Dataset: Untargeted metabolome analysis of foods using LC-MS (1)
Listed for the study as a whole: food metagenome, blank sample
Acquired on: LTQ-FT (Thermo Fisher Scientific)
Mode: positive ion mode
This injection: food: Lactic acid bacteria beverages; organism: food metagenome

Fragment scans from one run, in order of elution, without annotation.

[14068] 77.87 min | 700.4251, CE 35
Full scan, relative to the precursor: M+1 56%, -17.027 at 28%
683.336=100%, 682.265=6%, 639.426=4%, 614.900=4%, 577.173=2%, 412.295=5%, 401.120=10%, 385.207=4%, 377.202=3%, 329.315=2%, 312.876=3%, 269.048=2%, 265.231=6%, 255.257=3%, 233.275=3%.

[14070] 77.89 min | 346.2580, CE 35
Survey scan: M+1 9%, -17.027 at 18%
329.119=31%, 328.256=100%, 318.272=20%, 315.230=28%, 296.944=13%, 295.106=53%, 275.267=72%, 274.151=11%, 269.281=12%, 251.245=33%, 242.224=16%, 241.020=9%, 235.289=13%, 232.958=5%, 221.198=6%, 219.178=5%, 212.925=8%, 199.011=5%, 175.056=8%, 168.827=14%, 165.112=6%, 154.975=5%, 152.932=5%, 151.094=29%, 140.902=7%, 137.065=12%, 135.077=5%, 120.147=5%.

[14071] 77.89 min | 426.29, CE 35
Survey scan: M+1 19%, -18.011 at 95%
409.464=22%, 408.264=100%, 394.269=8%, 390.234=18%, 381.281=12%, 379.979=7%, 375.219=16%, 372.707=5%, 368.253=7%, 367.216=4%, 351.382=6%, 341.405=6%, 336.288=26%, 334.238=4%, 324.293=2%, 323.398=3%, 313.222=11%, 285.704=3%, 270.243=4%, 264.232=7%, 252.269=3%, 222.860=2%, 141.141=4%.

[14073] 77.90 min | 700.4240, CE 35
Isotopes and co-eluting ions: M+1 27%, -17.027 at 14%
685.942=5%, 683.420=100%, 682.712=35%, 681.328=4%, 669.559=7%, 665.214=9%, 639.523=4%, 598.288=3%, 595.481=3%, 577.491=3%, 503.453=5%, 403.405=3%, 387.156=3%, 359.221=7%, 313.135=18%, 309.148=5%, 271.172=3%, 251.154=3%, 220.899=3%, 207.212=2%.

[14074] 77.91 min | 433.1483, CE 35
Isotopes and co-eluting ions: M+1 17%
420.329=6%, 419.267=50%, 418.162=100%, 417.417=11%, 416.350=2%, 404.194=28%, 403.173=55%, 401.086=2%, 400.176=6%, 399.117=2%, 387.320=4%, 385.132=9%.

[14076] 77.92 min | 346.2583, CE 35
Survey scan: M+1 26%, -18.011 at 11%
332.336=11%, 329.240=52%, 328.355=100%, 324.916=6%, 314.757=15%, 311.259=29%, 305.330=4%, 297.271=43%, 295.225=8%, 293.324=47%, 290.255=5%, 275.124=21%, 271.991=7%, 266.987=10%, 235.180=17%, 225.007=4%, 221.154=7%, 217.064=9%, 215.144=6%, 213.122=4%, 210.984=23%, 206.905=10%, 197.136=23%, 195.127=11%, 191.049=37%, 184.806=13%, 176.970=10%, 119.082=6%.

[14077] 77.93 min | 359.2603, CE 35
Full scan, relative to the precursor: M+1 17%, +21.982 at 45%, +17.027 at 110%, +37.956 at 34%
341.251=100%, 323.266=3%, 315.354=4%, 296.249=2%, 269.162=2%, 265.293=9%, 263.122=2%, 251.254=14%, 247.201=4%, 233.107=2%, 203.047=2%.

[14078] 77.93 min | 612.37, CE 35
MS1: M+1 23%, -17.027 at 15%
606.113=3%, 595.883=3%, 595.198=100%, 576.932=4%, 551.297=3%, 540.043=3%, 507.414=2%, 491.169=3%, 489.218=4%, 308.905=4%, 269.149=4%, 265.012=2%, 253.981=5%.

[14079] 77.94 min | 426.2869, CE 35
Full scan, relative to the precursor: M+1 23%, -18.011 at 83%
416.724=68%, 408.259=100%, 395.450=75%, 381.299=40%, 380.210=79%, 371.416=43%, 365.207=46%, 357.146=45%, 339.729=29%, 339.058=24%, 336.226=45%, 333.832=35%, 289.223=83%, 281.043=15%, 229.020=11%, 225.877=23%, 213.222=13%, 152.849=89%.

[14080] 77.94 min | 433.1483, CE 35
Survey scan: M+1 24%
420.287=6%, 419.214=49%, 418.185=100%, 417.174=8%, 405.261=4%, 404.294=11%, 403.104=47%, 400.263=8%, 399.213=2%, 387.216=2%, 386.379=2%, 385.312=5%, 372.135=3%, 354.368=2%.

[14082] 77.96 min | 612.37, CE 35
595.266=100%, 566.326=4%, 522.062=2%, 490.866=5%, 489.489=3%, 359.174=5%.

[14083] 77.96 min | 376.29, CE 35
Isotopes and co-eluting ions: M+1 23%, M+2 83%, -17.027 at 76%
360.903=6%, 359.139=67%, 358.133=100%, 348.154=11%, 344.952=20%, 344.115=5%, 340.864=27%, 334.117=13%, 330.294=10%, 327.273=35%, 317.315=13%, 316.327=12%, 309.954=7%, 308.976=24%, 299.995=11%, 291.292=6%, 260.270=5%, 229.133=21%, 226.282=6%, 212.871=13%, 205.176=26%, 196.878=10%, 169.153=6%, 167.067=8%, 145.083=13%, 140.950=9%, 139.163=6%, 128.856=8%.

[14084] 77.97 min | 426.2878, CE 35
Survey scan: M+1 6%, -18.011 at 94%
409.141=15%, 408.159=100%, 395.272=14%, 390.679=13%, 384.679=3%, 377.221=9%, 363.703=23%, 350.379=4%, 340.316=6%, 321.007=2%, 295.342=8%, 244.875=15%, 237.170=3%, 208.139=8%.

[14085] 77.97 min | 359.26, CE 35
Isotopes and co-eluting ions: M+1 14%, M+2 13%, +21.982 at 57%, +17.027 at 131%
341.218=100%, 318.101=3%, 313.258=3%, 251.282=11%.

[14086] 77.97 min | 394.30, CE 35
380.693=4%, 379.020=8%, 377.298=100%, 376.253=36%, 364.279=18%, 358.248=8%, 353.437=20%, 345.860=7%, 342.936=14%, 341.129=40%, 336.343=16%, 322.300=25%, 293.277=26%, 285.218=9%, 271.179=14%, 222.029=14%, 216.100=9%, 169.165=6%, 156.976=18%, 155.074=25%, 138.917=15%, 131.122=7%.

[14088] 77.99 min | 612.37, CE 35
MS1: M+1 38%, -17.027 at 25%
595.194=100%, 489.463=3%, 488.860=8%, 401.200=6%, 342.667=3%, 295.132=3%.

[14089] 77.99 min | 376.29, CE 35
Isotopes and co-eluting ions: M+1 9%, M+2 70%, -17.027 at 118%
359.061=80%, 358.375=32%, 345.227=24%, 341.198=100%, 335.130=8%, 327.248=30%, 322.253=6%, 316.079=8%, 277.288=3%, 242.157=2%, 231.949=3%, 221.102=3%, 216.852=18%, 211.158=5%, 173.082=4%, 171.133=9%, 169.136=7%, 164.886=5%, 150.924=7%, 128.835=5%, 125.064=17%, 122.938=5%.

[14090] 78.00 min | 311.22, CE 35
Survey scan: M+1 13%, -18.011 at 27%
293.119=100%, 275.183=8%, 269.851=3%, 265.211=4%, 253.293=4%, 237.199=2%, 225.255=4%, 183.034=2%, 180.995=2%, 168.940=3%, 157.106=2%, 143.107=3%.

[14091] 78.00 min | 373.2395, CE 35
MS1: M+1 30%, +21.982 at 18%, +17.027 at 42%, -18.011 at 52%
364.024=3%, 357.182=3%, 355.262=100%, 337.040=12%, 331.129=4%, 329.705=2%, 324.123=4%, 323.250=2%, 313.147=3%, 299.086=11%, 297.353=11%, 283.065=7%, 281.264=10%, 279.183=11%, 273.175=5%, 266.882=4%, 265.080=7%, 260.985=6%, 242.906=6%, 233.158=2%, 228.781=7%, 219.224=2%, 203.260=7%, 197.018=9%, 173.055=6%, 161.127=2%, 157.035=4%, 155.068=3%.

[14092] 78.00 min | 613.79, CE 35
597.733=7%, 596.777=4%, 596.170=100%, 593.852=6%, 578.434=5%, 552.538=3%, 508.181=3%, 499.691=9%, 492.204=3%, 404.113=4%, 385.358=3%, 309.328=6%, 296.268=4%, 280.307=4%, 270.027=2%, 269.079=3%.

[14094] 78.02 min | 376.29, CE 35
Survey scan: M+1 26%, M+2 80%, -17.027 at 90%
359.187=52%, 358.256=56%, 354.236=14%, 344.951=4%, 341.212=100%, 335.290=5%, 327.345=52%, 323.297=14%, 316.135=11%, 313.061=12%, 303.990=13%, 299.068=11%, 273.226=30%, 272.298=5%, 263.238=5%, 258.069=7%, 253.133=13%, 246.783=4%, 245.061=9%, 225.200=6%, 213.049=10%, 211.032=19%, 193.059=18%, 186.913=24%, 185.140=14%, 182.989=9%, 151.001=21%.

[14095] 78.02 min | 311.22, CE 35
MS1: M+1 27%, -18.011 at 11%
294.179=3%, 293.210=100%, 275.135=20%, 269.263=7%, 265.266=3%, 253.318=12%, 239.186=2%, 225.244=4%, 208.941=3%, 183.169=2%, 169.045=5%, 126.896=2%.

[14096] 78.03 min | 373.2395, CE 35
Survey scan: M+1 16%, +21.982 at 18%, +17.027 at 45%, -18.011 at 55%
364.959=6%, 358.355=5%, 356.231=12%, 355.288=100%, 354.651=33%, 342.224=6%, 337.319=23%, 327.334=17%, 319.075=7%, 311.095=11%, 301.236=5%, 281.264=40%, 279.291=39%, 271.303=7%, 269.033=6%, 267.164=12%, 259.188=5%, 255.257=8%, 244.086=7%, 243.270=5%, 223.090=5%, 219.159=6%, 215.023=5%, 213.134=8%, 197.222=5%, 195.097=6%, 188.920=5%, 175.173=6%.

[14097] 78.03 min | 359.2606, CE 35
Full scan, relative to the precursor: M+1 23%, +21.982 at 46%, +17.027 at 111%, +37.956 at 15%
343.257=8%, 342.402=100%, 328.807=8%, 324.867=20%, 323.924=6%, 317.154=13%, 314.938=14%, 311.046=12%, 293.212=8%, 289.197=12%, 282.273=4%, 275.185=20%, 270.749=3%, 252.250=8%, 251.251=4%, 241.080=4%, 234.981=8%, 229.209=3%, 227.113=3%, 219.172=4%, 207.180=3%, 189.036=3%, 181.028=5%, 172.109=3%, 161.184=7%, 135.134=5%, 132.923=3%, 127.117=5%.

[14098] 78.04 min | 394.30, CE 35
377.293=100%, 376.272=62%, 362.870=5%, 358.140=8%, 348.248=8%, 345.059=26%, 341.066=4%, 326.068=9%, 323.315=5%, 279.875=5%, 249.899=3%, 247.281=8%, 246.105=4%, 236.082=10%, 206.909=4%, 201.194=5%.

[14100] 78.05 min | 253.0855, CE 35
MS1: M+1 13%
239.096=4%, 238.163=18%, 235.143=100%, 225.144=44%, 224.154=5%, 217.239=17%, 211.937=2%, 211.099=10%, 208.066=3%, 207.165=17%, 198.799=12%, 195.064=2%, 194.042=3%, 189.919=3%, 182.812=3%, 179.049=3%, 173.202=7%, 167.144=5%, 154.843=4%, 151.021=91%, 135.051=3%, 129.038=9%, 123.902=6%, 119.046=4%, 103.051=3%, 99.000=7%, 97.000=11%.

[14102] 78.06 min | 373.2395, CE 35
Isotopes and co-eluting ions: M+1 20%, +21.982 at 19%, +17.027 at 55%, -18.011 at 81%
355.232=100%, 345.384=3%, 343.980=5%, 327.212=4%, 326.148=4%, 322.066=3%, 319.653=5%, 312.996=2%, 298.860=4%, 291.345=2%, 281.172=40%, 279.256=28%, 274.231=3%, 265.028=5%, 256.147=2%, 255.177=2%, 243.125=8%, 233.140=3%, 229.046=8%, 203.200=5%, 201.035=4%, 199.227=2%, 186.971=7%, 175.059=4%, 165.092=4%, 145.097=4%, 143.048=5%, 118.983=2%.

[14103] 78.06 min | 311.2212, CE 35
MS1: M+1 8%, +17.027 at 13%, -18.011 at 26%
293.196=100%, 283.288=2%, 275.230=19%, 267.300=2%, 265.181=3%, 257.179=5%, 255.174=2%, 253.168=14%, 239.248=5%, 225.280=4%, 211.041=4%, 197.140=3%, 185.096=3%, 181.073=3%.

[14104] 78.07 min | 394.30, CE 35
377.299=54%, 376.127=74%, 363.235=47%, 358.981=39%, 345.046=48%, 341.417=100%, 329.302=39%.

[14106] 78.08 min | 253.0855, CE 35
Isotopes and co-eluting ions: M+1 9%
253.085=32%, 243.979=6%, 239.219=4%, 238.126=17%, 235.059=100%, 232.019=3%, 225.205=15%, 217.003=19%, 211.091=8%, 208.950=4%, 207.089=7%, 198.919=3%, 195.217=6%, 193.040=4%, 191.081=3%, 186.932=3%, 185.189=2%, 184.060=3%, 179.133=6%, 174.942=3%, 171.178=3%, 165.104=4%, 161.132=3%, 150.982=53%, 137.112=3%, 129.000=8%, 118.968=3%, 99.075=3%.

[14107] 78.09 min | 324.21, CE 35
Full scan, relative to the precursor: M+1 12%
268.163=100%, 212.167=2%.

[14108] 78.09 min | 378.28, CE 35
369.449=27%, 361.189=76%, 360.343=100%, 347.305=26%, 343.388=51%, 342.664=47%, 337.074=9%, 335.194=11%, 332.247=14%, 320.360=10%, 319.660=14%, 304.237=28%, 295.071=8%, 293.021=11%, 288.943=14%, 270.196=9%, 243.035=10%, 217.099=9%, 209.129=20%, 181.185=18%, 178.933=21%, 169.112=13%, 164.879=9%, 161.108=9%, 154.846=8%, 147.161=14%, 141.021=15%, 135.167=26%.

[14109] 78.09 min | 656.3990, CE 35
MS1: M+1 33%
639.874=4%, 639.249=100%, 636.316=6%, 621.411=2%, 620.174=3%, 612.247=4%, 609.620=2%, 589.085=2%, 552.880=4%, 551.287=3%, 431.353=4%, 400.676=4%, 396.981=2%, 357.095=2%, 343.032=3%, 307.120=5%.

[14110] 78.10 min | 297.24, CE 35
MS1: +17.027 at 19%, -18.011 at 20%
279.126=100%, 269.276=2%, 261.130=14%, 251.120=4%, 243.071=16%, 239.177=4%, 237.235=3%, 224.914=5%, 219.259=2%, 207.162=3%, 196.898=4%, 182.956=3%, 138.958=3%.

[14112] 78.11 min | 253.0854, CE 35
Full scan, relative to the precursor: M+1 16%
238.247=18%, 235.163=100%, 225.116=11%, 217.200=36%, 211.204=4%, 207.013=4%, 199.214=4%, 194.964=7%, 185.233=11%, 179.183=13%, 175.044=6%, 167.022=15%, 165.971=4%, 165.006=5%, 155.893=6%, 151.054=67%, 133.094=8%, 94.911=3%.

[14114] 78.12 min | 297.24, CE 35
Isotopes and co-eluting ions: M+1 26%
288.023=3%, 279.130=100%, 261.135=5%, 243.109=15%, 239.186=4%, 225.007=3%.

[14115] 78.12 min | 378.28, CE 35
363.362=11%, 361.098=51%, 360.206=100%, 343.350=23%, 337.356=5%, 332.951=10%, 328.792=4%, 320.364=5%, 311.076=5%, 289.183=11%, 280.130=11%, 265.254=4%, 248.111=5%, 227.113=4%, 216.930=6%, 216.183=4%, 189.032=4%, 165.151=4%, 154.973=5%, 151.128=4%, 146.059=4%, 144.949=16%, 143.131=4%, 141.074=5%, 135.061=14%, 133.063=5%, 123.143=4%, 113.069=11%.

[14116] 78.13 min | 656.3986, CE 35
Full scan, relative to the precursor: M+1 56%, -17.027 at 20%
651.452=2%, 639.247=100%, 637.432=9%, 611.389=4%, 600.130=2%, 596.915=3%, 551.354=2%, 535.463=4%, 507.607=3%, 442.496=2%, 436.009=2%, 395.328=4%, 385.078=2%, 359.112=5%, 357.024=5%, 353.172=3%, 313.071=3%, 269.271=4%, 265.160=3%, 255.159=3%.

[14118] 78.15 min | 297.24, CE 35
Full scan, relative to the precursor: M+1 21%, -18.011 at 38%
288.216=4%, 279.196=100%, 269.324=4%, 261.144=5%, 251.146=3%, 242.984=10%, 239.046=5%, 232.922=3%, 231.274=2%, 225.062=3%, 223.223=2%, 196.969=8%, 191.208=5%, 139.052=4%.

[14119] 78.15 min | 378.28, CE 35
361.141=84%, 360.064=100%, 353.001=6%, 349.434=9%, 347.221=9%, 343.001=33%, 329.173=6%, 313.301=5%, 302.009=7%, 297.324=21%, 285.177=7%, 278.197=6%, 269.074=6%, 250.913=8%, 249.962=13%, 223.250=6%, 219.179=5%, 216.830=15%, 212.956=13%, 203.132=4%, 189.105=26%, 159.184=6%, 153.099=6%, 149.060=9%, 139.009=17%, 136.990=6%, 135.011=4%, 109.139=5%.

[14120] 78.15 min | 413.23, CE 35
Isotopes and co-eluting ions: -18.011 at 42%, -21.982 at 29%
404.768=4%, 395.915=7%, 395.227=100%, 393.453=5%, 369.828=4%, 368.330=4%, 366.820=2%, 353.165=5%, 327.353=7%, 325.193=4%, 319.194=6%, 297.082=3%, 279.288=5%, 265.186=3%, 262.244=4%, 251.089=4%, 249.222=2%, 243.265=3%, 240.129=3%, 235.256=5%, 214.039=3%, 205.812=5%, 116.001=2%.

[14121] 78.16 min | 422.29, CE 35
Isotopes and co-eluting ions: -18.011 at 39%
405.080=18%, 404.465=98%, 403.469=52%, 390.856=43%, 387.047=29%, 377.387=12%, 376.680=25%, 372.737=54%, 369.242=35%, 362.378=21%, 355.314=76%, 345.085=14%, 339.263=12%, 337.373=64%, 325.347=19%, 309.214=28%, 265.260=100%, 261.278=19%, 245.163=28%, 238.996=12%, 227.110=15%, 224.965=23%, 190.877=19%, 183.192=21%, 180.228=15%, 164.941=14%, 146.892=13%, 144.837=37%.

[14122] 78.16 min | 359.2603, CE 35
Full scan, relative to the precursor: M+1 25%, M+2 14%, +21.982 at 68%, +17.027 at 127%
342.887=28%, 342.174=100%, 332.151=4%, 329.070=13%, 325.224=6%, 324.204=6%, 310.956=17%, 307.058=10%, 286.189=3%, 275.281=18%, 271.140=4%, 270.316=6%, 266.091=4%, 235.033=10%, 233.072=6%, 229.216=4%, 227.986=3%, 201.096=7%, 197.011=5%, 195.157=8%, 193.219=7%, 185.108=7%, 172.970=4%, 164.920=14%, 153.187=8%, 151.126=10%, 143.110=3%, 123.107=7%.

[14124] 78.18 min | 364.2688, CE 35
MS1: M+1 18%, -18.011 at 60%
355.383=8%, 347.282=58%, 346.133=100%, 335.797=7%, 328.887=9%, 328.196=12%, 312.807=6%, 305.124=32%, 282.932=56%, 277.288=10%, 269.314=7%, 263.973=7%, 261.183=6%, 259.263=4%, 237.282=17%, 222.817=9%, 203.223=6%, 195.061=11%, 186.910=5%, 181.158=5%, 179.207=14%, 176.928=6%, 172.963=5%, 157.046=6%, 142.889=6%, 136.821=10%, 133.065=14%, 118.928=10%.

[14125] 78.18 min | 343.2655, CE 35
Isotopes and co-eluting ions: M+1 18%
325.276=100%, 307.307=2%.

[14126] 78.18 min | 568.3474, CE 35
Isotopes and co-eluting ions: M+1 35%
551.211=100%, 532.419=3%, 512.406=2%, 497.209=3%, 447.115=2%.

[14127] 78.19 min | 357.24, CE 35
339.252=100%, 324.192=2%, 263.271=6%, 229.119=2%, 205.164=3%, 172.937=3%.

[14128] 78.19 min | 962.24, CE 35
937.299=24%, 920.819=23%, 916.307=31%, 809.622=100%, 777.905=17%, 741.598=21%, 647.332=21%.

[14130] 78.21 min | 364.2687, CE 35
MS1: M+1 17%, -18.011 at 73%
350.263=5%, 347.166=35%, 346.119=100%, 333.150=19%, 328.934=14%, 315.219=21%, 305.047=9%, 303.190=7%, 295.304=9%, 287.315=7%, 283.130=5%, 277.343=31%, 251.169=6%, 211.139=5%, 209.180=8%, 202.862=7%, 201.188=10%, 197.217=9%, 185.055=18%, 163.032=15%, 155.146=14%, 148.826=9%, 140.971=11%, 133.169=5%, 121.061=14%, 119.064=6%, 113.055=7%, 108.981=4%.

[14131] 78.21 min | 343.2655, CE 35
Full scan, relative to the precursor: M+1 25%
325.275=100%, 307.140=8%.

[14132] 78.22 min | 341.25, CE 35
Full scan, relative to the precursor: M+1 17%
323.234=100%, 305.342=2%, 303.059=2%, 295.102=2%, 247.189=4%, 245.176=4%, 217.195=3%, 174.992=2%, 160.997=3%, 121.147=2%.
